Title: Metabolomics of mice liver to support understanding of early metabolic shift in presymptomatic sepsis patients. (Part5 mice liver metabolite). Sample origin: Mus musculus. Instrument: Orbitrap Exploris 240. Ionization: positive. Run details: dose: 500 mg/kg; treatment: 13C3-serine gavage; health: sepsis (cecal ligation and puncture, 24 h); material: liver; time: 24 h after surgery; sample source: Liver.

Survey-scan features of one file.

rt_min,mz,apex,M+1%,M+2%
6.47,744.892,4.6e5,80,-
6.47,695.868,3.5e5,-,-
6.47,750.185,3.4e5,-,-
6.47,937.478,3.4e5,-,-
6.47,766.398,3.2e5,-,-
6.47,750.385,3.0e5,-,-
6.47,598.835,2.4e5,-,-
6.47,479.319,2.2e5,-,-
6.48,359.229,1.9e6,-,-
6.48,267.168,1.7e6,-,-
6.48,573.817,1.5e6,67,-
6.48,587.344,1.0e6,78,-
6.48,86.096,9.7e5,-,-
6.48,649.869,8.5e5,68,-
6.48,784.084,8.3e5,118,-
6.48,588.565,6.6e5,-,-
6.48,117.070,6.6e5,-,-
6.48,249.127,6.5e5,-,-
6.48,588.815,6.4e5,-,-
6.48,371.228,5.5e5,-,-
6.48,381.211,5.2e5,-,-
6.48,450.761,4.3e5,-,-
6.48,659.708,3.7e5,-,-
6.48,425.222,3.5e5,-,-
6.48,205.083,3.2e5,-,-
6.48,723.307,2.8e5,-,-
6.48,611.987,2.7e5,-,-
6.48,433.916,2.6e5,-,-
6.48,695.619,2.5e5,-,-
6.48,721.395,2.2e5,84,-
6.48,827.440,2.2e5,-,-
6.49,536.299,9.9e5,49,-
6.49,530.320,8.4e5,57,-
6.49,755.394,7.9e5,-,-
6.49,417.565,7.8e5,54,-
6.49,377.185,5.8e5,-,-
6.49,420.006,4.1e5,-,-
6.49,316.127,3.8e5,-,-
6.49,680.822,3.8e5,-,-
6.49,697.859,2.2e5,124,-
